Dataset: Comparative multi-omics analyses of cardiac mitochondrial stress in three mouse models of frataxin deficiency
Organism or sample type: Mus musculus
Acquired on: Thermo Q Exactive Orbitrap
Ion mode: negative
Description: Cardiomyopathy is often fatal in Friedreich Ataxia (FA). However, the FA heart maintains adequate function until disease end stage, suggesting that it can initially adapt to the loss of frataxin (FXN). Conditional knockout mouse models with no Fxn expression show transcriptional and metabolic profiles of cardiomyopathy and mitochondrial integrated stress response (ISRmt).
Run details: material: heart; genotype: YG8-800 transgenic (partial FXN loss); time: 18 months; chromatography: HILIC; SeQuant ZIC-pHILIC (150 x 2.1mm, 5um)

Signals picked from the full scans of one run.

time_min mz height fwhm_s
12.71 488.877 3.4e5 15
12.73 96.969 3.1e7 11
12.73 194.946 3.1e7 16
12.73 176.936 9.0e6 16
12.73 292.923 8.2e6 18
12.73 512.822 1.4e6 15
12.73 390.900 1.2e6 18
12.73 174.947 5.8e5 20
12.75 124.007 3.6e6 7
12.75 128.035 1.0e6 27
12.75 221.984 5.3e5 7
12.75 112.052 5.1e5 27
12.75 178.973 3.8e5 47
12.80 145.062 4.5e5 6
12.80 146.046 4.2e5 7
12.82 259.022 3.3e6 19
12.84 356.999 1.8e6 20
12.86 412.882 6.2e5 37
12.86 135.945 4.5e5 22
12.94 96.970 1.6e7 15
12.94 196.895 1.5e6 28
12.96 88.004 8.8e5 25
13.01 334.880 4.4e5 32
13.01 115.040 3.1e5 335
13.03 75.009 7.2e5 29
13.07 314.905 5.8e5 41
13.09 145.014 2.8e6 8
13.09 254.913 6.3e5 21
13.09 103.004 3.3e5 10
13.12 133.014 7.0e6 5
13.12 89.024 2.9e6 27
13.12 101.024 1.1e6 23
13.16 216.928 4.6e5 42
13.20 115.004 2.2e6 5
13.22 133.008 3.1e5 6
13.27 133.014 7.0e7 8
13.27 230.991 4.4e5 13
13.27 116.072 3.8e5 209
13.29 275.022 7.6e5 8
13.31 133.010 4.0e5 6
13.35 168.991 3.9e5 15
13.37 151.015 1.2e6 209
13.37 362.051 1.1e6 13
13.37 128.035 9.5e5 42
13.39 155.002 8.7e5 52
13.41 356.999 1.4e6 14
13.44 259.022 6.6e6 11
13.44 115.004 5.3e6 16
13.44 88.004 9.0e5 127
13.44 519.052 5.4e5 9
13.46 565.047 4.5e6 11
13.48 293.486 4.9e5 16
13.50 505.988 8.5e6 15
13.50 96.970 2.9e6 31
13.50 263.475 8.9e5 15
13.50 105.019 7.2e5 23
13.50 587.979 3.9e5 15
13.50 78.959 3.7e5 20
13.50 201.025 3.4e5 40
13.52 89.024 2.6e6 20
13.60 402.995 3.0e6 11
13.60 742.068 4.5e5 14
13.73 207.014 8.6e6 18
13.73 136.033 7.3e5 26
13.73 423.022 7.2e5 9
13.75 135.030 1.6e7 26
13.82 152.986 1.4e6 12
13.86 75.009 7.2e5 205
13.93 611.144 2.7e6 12
13.93 305.069 2.0e6 12
13.99 195.992 7.1e5 12
13.99 124.007 3.3e5 33
14.01 89.024 2.4e6 11
14.08 184.986 2.6e6 19
14.08 118.999 3.6e5 15
14.23 209.030 9.1e5 21
14.23 165.040 4.6e5 21
14.23 313.004 4.5e5 21
14.26 174.947 4.3e5 25
14.28 665.069 3.0e5 15
14.30 332.031 5.2e5 15
14.37 88.988 9.4e5 8
14.37 155.002 8.3e5 15
14.41 289.068 2.5e6 12
14.41 271.057 5.5e5 12
14.46 88.988 1.8e6 5
14.46 205.035 4.9e5 16
14.50 96.960 1.0e6 5
14.55 89.024 2.2e6 13
14.57 166.975 8.3e5 12
14.57 155.002 8.0e5 7
14.59 366.026 1.4e6 12
14.59 264.942 6.7e5 9
14.59 182.509 4.4e5 12
14.63 96.960 3.2e6 9
14.63 194.927 2.6e6 8
14.63 174.937 9.7e5 11
14.63 194.937 3.9e5 12
14.63 252.915 3.3e5 12
14.66 204.999 5.9e5 23
